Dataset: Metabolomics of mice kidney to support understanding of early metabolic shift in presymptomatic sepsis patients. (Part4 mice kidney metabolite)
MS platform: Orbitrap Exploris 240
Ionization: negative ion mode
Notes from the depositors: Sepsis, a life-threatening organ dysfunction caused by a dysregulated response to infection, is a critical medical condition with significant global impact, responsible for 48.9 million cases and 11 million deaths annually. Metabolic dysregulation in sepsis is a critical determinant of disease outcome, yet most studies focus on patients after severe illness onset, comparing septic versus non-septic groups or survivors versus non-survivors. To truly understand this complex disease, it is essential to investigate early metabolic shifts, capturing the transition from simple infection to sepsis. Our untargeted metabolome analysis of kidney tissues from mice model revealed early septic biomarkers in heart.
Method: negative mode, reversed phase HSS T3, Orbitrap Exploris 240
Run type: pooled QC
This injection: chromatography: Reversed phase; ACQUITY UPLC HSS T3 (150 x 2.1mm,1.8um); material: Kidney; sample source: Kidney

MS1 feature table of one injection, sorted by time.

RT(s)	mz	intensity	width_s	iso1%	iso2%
88	142.051	6.0e4	3	-	-
88	300.989	6.0e4	3	-	-
88	141.936	5.4e4	3	-	-
89	260.089	7.4e4	3	-	-
89	301.997	5.2e4	3	-	-
90	237.062	1.1e5	3	-	-
90	317.020	7.5e4	4	-	-
90	296.917	2.9e5	2	-	-
90	110.958	1.8e5	2	-	-
90	131.035	1.5e5	3	-	-
90	277.904	1.4e5	2	-	-
90	187.019	1.4e5	3	-	-
90	183.879	1.1e5	2	-	-
90	260.940	1.1e5	3	-	-
90	216.099	1.0e5	3	-	-
90	263.038	1.0e5	4	-	-
90	219.009	9.0e4	3	-	-
90	271.915	9.0e4	2	-	-
90	344.947	8.6e4	4	-	-
90	311.884	6.0e4	3	-	-
91	178.880	2.8e5	3	-	-
91	159.869	1.8e5	4	-	-
91	180.879	1.3e5	3	-	-
91	208.856	1.0e5	3	-	-
91	210.854	7.2e4	3	-	-
92	215.868	3.8e5	3	-	-
92	183.848	3.1e5	3	-	-
92	185.845	2.0e5	3	-	-
92	271.105	1.7e5	3	-	-
92	126.881	1.4e5	3	-	-
92	205.840	1.3e5	3	-	-
92	207.837	1.3e5	5	-	-
92	219.845	1.1e5	3	-	-
92	170.871	1.0e5	3	-	-
92	180.973	9.7e4	7	-	-
92	229.874	9.3e4	5	-	-
92	128.878	8.8e4	4	-	-
92	172.868	7.0e4	5	-	-
92	136.910	6.6e4	3	-	-
92	193.877	5.9e4	3	-	-
92	149.887	5.6e4	4	-	-
92	125.873	3.6e5	3	-	-
92	217.866	2.7e5	3	-	-
92	127.870	2.4e5	3	-	-
92	227.894	2.2e5	3	-	-
92	137.899	1.8e5	3	-	-
92	197.902	1.7e5	4	-	-
92	302.055	1.0e5	3	-	-
92	347.071	9.2e4	2	-	-
92	239.903	7.1e4	5	-	-
92	163.847	6.6e4	5	-	-
92	123.902	5.8e4	5	-	-
92	209.067	5.4e4	2	-	-
92	209.834	5.4e4	5	-	-
93	99.009	4.0e5	3	-	-
93	274.105	4.0e5	2	-	-
93	216.099	3.3e5	2	-	-
93	145.062	2.6e5	3	-	-
93	261.073	2.2e5	2	-	-
93	272.027	1.7e5	3	-	-
93	257.126	1.5e5	2	-	-
93	159.077	1.5e5	3	-	-
93	170.941	1.5e5	59	-	-
93	243.028	1.5e5	2	-	-
93	153.982	1.4e5	3	-	-
93	336.091	1.3e5	3	-	-
93	203.068	1.3e5	3	-	-
93	157.931	1.2e5	3	-	-
93	222.098	1.2e5	3	-	-
93	185.057	1.1e5	2	-	-
93	233.078	1.0e5	4	-	-
93	260.089	9.8e4	2	-	-
93	337.039	9.8e4	3	-	-
93	287.136	9.0e4	3	-	-
93	258.075	9.0e4	3	-	-
93	229.987	8.4e4	4	-	-
93	233.042	8.3e4	4	-	-
93	101.941	8.3e4	5	-	-
93	143.935	6.1e4	5	-	-
93	413.033	6.0e4	3	-	-
93	160.062	6.0e4	3	-	-
93	141.936	6.0e4	6	-	-
93	590.194	6.0e4	4	-	-
93	189.940	5.5e4	7	-	-
93	274.985	5.5e4	3	-	-
94	287.002	3.3e5	3	-	-
94	191.020	3.0e5	3	-	-
94	129.019	2.5e5	3	-	-
94	162.982	2.5e5	19	-	-
94	111.009	2.1e5	3	-	-
94	142.999	2.0e5	3	-	-
94	208.986	1.7e5	3	-	-
94	355.009	1.7e5	3	-	-
94	118.993	1.6e5	34	-	-
94	229.048	1.3e5	2	-	-
94	377.049	8.6e4	2	-	-
94	261.025	7.6e4	2	-	-
94	210.983	7.2e4	2	-	-
94	128.035	6.9e4	3	-	-
94	85.030	6.3e4	3	-	-
94	322.114	5.8e4	3	-	-
94	236.005	5.5e4	3	-	-
94	315.885	2.1e5	3	-	-
94	254.015	1.9e5	3	-	-
94	290.088	1.7e5	3	-	-
94	317.882	1.5e5	3	-	-
94	253.131	1.4e5	3	-	-
94	103.004	7.1e4	3	-	-
94	325.913	6.6e4	3	-	-
94	289.937	6.3e4	3	-	-
94	279.908	6.3e4	3	-	-
96	71.014	1.9e5	4	-	-
96	257.879	1.2e5	4	-	-
96	232.939	9.0e4	3	-	-
96	320.955	7.2e4	3	-	-
96	227.937	7.1e4	5	-	-
96	331.948	6.3e4	3	-	-
96	319.947	6.0e4	2	-	-
96	390.870	5.6e4	4	-	-
96	221.902	2.1e5	4	-	-
96	222.910	1.7e5	3	-	-
96	119.035	1.3e5	3	-	-
96	159.011	8.1e4	3	-	-
96	259.876	6.7e4	3	-	-
96	224.907	5.9e4	3	-	-
97	207.051	2.5e5	3	-	-
97	125.018	1.5e5	3	-	-
97	245.125	8.9e4	3	-	-
97	177.913	8.2e4	5	-	-
97	228.081	7.1e4	3	-	-
98	331.916	7.8e4	3	-	-
100	287.008	2.1e5	4	9	-
100	219.845	2.0e5	11	-	-
100	195.811	7.6e4	11	-	-
100	257.914	6.1e4	12	-	-
100	289.923	5.6e4	4	-	-
100	251.949	5.5e4	4	-	-
101	207.837	3.1e5	10	-	-
101	205.840	2.9e5	9	-	-
101	163.847	1.4e5	10	-	-
101	161.850	1.3e5	9	-	-
101	197.808	1.1e5	11	-	-
101	219.863	1.0e5	10	-	-
101	255.822	1.0e5	11	-	-
101	257.819	9.3e4	11	-	-
101	287.926	9.1e4	4	-	-
101	196.028	7.8e4	4	-	-
101	238.875	7.5e4	10	-	-
101	317.937	7.4e4	3	-	-
101	213.873	6.0e4	10	-	-
101	199.805	6.0e4	11	-	-
101	265.890	5.8e4	7	-	-
102	227.894	3.7e5	10	-	-
102	197.902	3.0e5	10	-	-
102	221.842	1.3e5	11	-	-
102	187.874	1.1e5	10	-	-
102	199.899	1.1e5	10	-	-
102	153.913	9.2e4	10	-	-
102	129.867	8.9e4	11	-	-
102	223.901	7.5e4	17	-	-
102	189.870	7.2e4	10	-	-
102	293.885	6.7e4	9	-	-
102	133.907	6.4e4	11	-	-
102	248.904	5.4e4	12	-	-
102	91.912	5.3e4	11	-	-
102	301.152	8.8e4	4	-	-
103	146.046	9.7e4	4	-	-
104	209.834	1.2e5	10	-	-
104	270.911	7.6e4	4	-	-
104	275.919	5.7e4	9	-	-
104	303.913	5.4e4	10	-	-
104	143.884	5.2e4	10	-	-
104	145.014	9.5e4	6	-	-
104	465.787	8.1e4	11	28	-
104	102.934	7.3e4	55	-	-
104	289.936	5.3e4	6	-	-
105	511.792	8.2e4	11	-	-
105	101.024	7.5e4	6	-	-
105	231.871	6.3e4	11	-	-
106	201.136	2.5e5	3	-	-
106	157.872	2.0e5	11	-	-
106	136.863	1.8e5	11	-	-
106	229.874	1.7e5	11	-	-
106	239.903	1.1e5	11	-	-
106	344.866	6.9e4	11	-	-
106	160.893	5.5e4	27	-	-
106	102.949	3.5e5	57	-	-
106	155.874	3.3e5	11	-	-
106	170.871	1.8e5	25	-	-
106	180.900	1.4e5	11	-	-
106	172.868	1.1e5	25	-	-
106	336.859	1.1e5	11	12	48
106	307.856	8.7e4	11	-	-
106	256.955	8.7e4	13	-	-
106	240.855	5.4e4	12	-	-
107	230.115	2.5e5	3	10	-
107	210.885	5.3e4	8	-	-
108	358.209	2.8e5	3	16	-
108	261.109	6.6e4	3	-	-
108	175.025	6.5e4	3	-	-
108	159.894	5.4e4	13	-	-
109	227.115	2.9e5	3	8	-
109	299.136	8.0e4	3	-	-
109	251.115	7.8e4	3	-	-
109	323.047	7.3e4	3	-	-
109	223.109	7.3e4	3	-	-
110	419.933	3.7e5	4	22	7
110	400.055	3.4e5	3	18	-
110	330.072	2.3e5	3	-	-
110	241.944	2.2e5	3	-	-
110	349.119	2.1e5	3	-	-
110	517.134	1.7e5	3	-	-
110	243.941	1.5e5	3	17	14
110	253.970	1.4e5	3	-	-
110	286.062	1.3e5	3	-	-
110	242.015	1.3e5	3	-	-
110	653.939	1.2e5	3	28	-
110	373.927	1.2e5	3	21	-
110	205.968	1.2e5	3	-	-
110	491.006	1.1e5	3	-	-
110	303.005	1.0e5	3	-	-
110	324.036	1.0e5	3	-	-
110	103.920	1.0e5	3	-	-
110	278.049	9.9e4	3	-	-
110	218.013	8.1e4	3	-	-
110	349.868	7.9e4	17	-	-
110	329.989	7.8e4	3	-	-
110	208.972	7.5e4	3	-	-
110	232.041	7.3e4	3	-	-
110	87.925	7.3e4	3	-	-
110	345.045	7.1e4	3	-	-
110	234.007	7.1e4	3	-	-
110	252.962	7.0e4	5	-	-
110	274.980	6.9e4	3	-	-
110	307.000	6.9e4	4	-	-
110	89.941	6.8e4	3	-	-
110	335.076	6.6e4	3	-	-
110	264.951	6.6e4	3	-	-
110	229.937	6.5e4	10	-	-
110	116.072	6.5e4	3	-	-
110	349.058	6.4e4	3	-	-
110	215.996	5.8e4	3	-	-
110	479.006	5.6e4	3	-	-
110	289.957	5.5e4	4	-	-
110	407.932	5.5e4	4	-	-
110	268.014	5.4e4	3	-	-
110	286.082	5.4e4	3	-	-
110	259.015	5.2e4	3	-	-
111	446.061	3.1e5	3	16	-
111	250.965	1.9e5	5	-	-
111	240.937	1.0e5	4	-	-
111	143.935	9.9e4	25	-	-
111	319.961	8.7e4	4	-	-
111	582.866	8.6e4	5	27	-
111	318.953	8.5e4	4	-	-
111	258.999	5.9e4	4	-	-
111	436.032	5.9e4	3	-	-
111	273.972	5.4e4	4	-	-
111	276.139	1.6e5	3	-	-
111	328.982	1.6e5	5	-	-
111	128.878	1.3e5	21	-	-
111	242.934	7.0e4	4	-	-
111	213.918	5.9e4	5	-	-
113	162.893	8.4e4	27	-	-
113	304.869	1.7e5	28	-	-
113	549.168	7.6e4	3	-	-
113	323.029	5.6e4	3	-	-
114	239.903	9.8e4	13	-	-
115	327.969	3.4e5	3	-	-
115	208.028	2.9e5	3	-	-
115	337.997	2.2e5	3	-	-
115	329.966	2.1e5	3	11	-
115	348.026	1.9e5	3	-	-
115	173.093	1.3e5	3	-	-
115	303.029	9.0e4	3	-	-
115	305.029	7.9e4	3	-	-
115	332.110	7.6e4	3	-	-
115	257.914	6.8e4	13	-	-
115	339.994	6.6e4	3	-	-
115	293.000	6.0e4	3	-	-
115	291.992	5.8e4	3	-	-
115	272.173	2.7e5	3	11	-
115	348.859	1.6e5	28	-	-
115	156.895	5.3e4	27	-	-
116	126.881	2.1e5	21	-	-
116	183.848	1.6e5	11	-	-
116	136.910	1.3e5	25	-	-
116	339.838	1.3e5	8	-	-
116	187.861	1.3e5	11	-	-
116	128.035	1.2e5	3	-	-
116	272.958	1.2e5	3	-	-
116	185.845	1.2e5	8	-	-
116	258.978	1.1e5	3	-	-
116	256.955	1.0e5	12	-	-
116	180.973	1.0e5	13	-	-
116	304.984	9.9e4	3	-	-
116	170.833	8.1e4	13	-	-
116	463.923	7.2e4	3	-	-
116	295.963	6.9e4	3	-	-
116	285.934	6.5e4	3	-	-
116	240.855	6.2e4	10	-	-
116	168.836	5.3e4	13	-	-
116	149.887	5.3e4	14	-	-
117	178.018	1.3e5	3	-	-
117	238.858	1.0e5	10	-	-
117	189.858	9.7e4	8	-	-
117	134.988	9.5e4	28	-	-
117	285.120	7.3e4	3	-	-
117	116.035	5.9e4	4	-	-
117	248.887	5.2e4	13	-	-
117	224.023	2.5e5	4	-	-
117	244.167	1.1e5	3	-	-
117	333.121	1.1e5	3	-	-
118	119.035	9.3e4	4	-	-
118	261.109	8.6e4	3	-	-
118	199.805	5.6e4	11	-	-
118	243.900	5.3e4	3	-	-
119	317.937	3.5e5	4	8	58
119	257.819	9.8e4	11	-	-
119	255.822	9.4e4	11	-	-
120	219.845	2.1e5	11	-	-
120	229.874	1.9e5	13	-	-
120	231.871	6.8e4	11	-	-
121	221.842	1.5e5	11	-	-
122	163.941	1.3e5	13	-	-
122	465.787	8.3e4	13	-	-
122	511.793	8.3e4	13	-	-
122	197.902	3.9e5	7	-	-
122	161.850	1.7e5	7	-	-
122	163.847	1.7e5	8	-	-
122	187.874	1.5e5	7	-	-
122	209.834	1.4e5	7	-	-
122	199.899	1.4e5	7	-	-
122	129.936	1.3e5	4	-	-
122	153.913	1.2e5	7	-	-
122	123.902	1.2e5	15	-	-
122	129.867	1.1e5	7	-	-
122	179.936	1.1e5	13	-	-
122	197.808	1.0e5	13	-	-
122	189.870	9.9e4	7	-	-
122	238.875	8.7e4	8	-	-
122	195.811	8.5e4	13	-	-
122	223.902	8.1e4	8	-	-
122	148.879	8.1e4	10	-	-
122	123.878	8.0e4	3	-	-
122	143.884	8.0e4	7	-	-
122	133.907	7.3e4	13	-	-
122	293.885	7.1e4	7	-	-
122	91.912	7.1e4	11	-	-
122	213.873	6.9e4	7	-	-
122	275.918	6.5e4	7	-	-
122	303.913	6.4e4	7	-	-
122	283.856	6.0e4	4	-	-
122	228.846	5.9e4	7	-	-
122	173.926	5.8e4	7	-	-
122	165.844	5.6e4	7	-	-
122	169.907	5.4e4	7	-	-
123	100.934	1.6e5	4	-	-
123	144.923	6.6e4	4	-	-
123	85.947	5.5e4	4	-	-
124	201.957	8.1e4	2	-	-
124	157.967	5.4e4	3	-	-
125	244.968	2.0e5	4	-	-
125	215.886	1.6e5	12	-	-
125	233.947	1.4e5	10	-	-
125	99.926	5.5e4	4	-	-
125	313.004	3.6e5	4	15	-
125	268.978	3.5e5	4	10	9
125	188.949	3.4e5	5	-	-
125	144.959	2.4e5	4	-	-
125	155.952	1.6e5	4	-	-
125	221.012	1.6e5	4	-	-
125	87.009	1.5e5	4	-	-
125	234.976	1.3e5	4	-	-
125	71.014	1.2e5	4	-	-
125	201.038	1.2e5	4	-	-
125	306.936	1.1e5	4	-	-
125	375.918	1.1e5	4	-	-
125	115.021	8.9e4	6	-	-
125	410.887	6.2e4	5	-	-
125	143.952	6.2e4	7	-	-
125	322.872	5.8e4	6	-	-
125	267.944	5.5e4	6	-	-
126	229.952	3.5e5	4	13	10
126	187.978	3.5e5	4	-	-
126	173.963	3.4e5	4	-	-
126	229.972	2.1e5	4	-	-
126	183.947	2.0e5	4	-	-
126	203.014	1.8e5	4	-	-
126	332.900	1.6e5	5	-	-
126	227.973	1.6e5	4	-	-
126	185.963	1.5e5	4	-	-
126	420.916	1.5e5	5	36	-
126	376.926	1.4e5	4	-	-
126	464.942	1.2e5	4	29	-
126	377.898	1.1e5	6	19	35
126	225.957	9.3e4	4	-	-
126	242.979	9.1e4	4	-	-
126	392.885	9.0e4	6	-	-
126	241.974	8.7e4	4	-	-
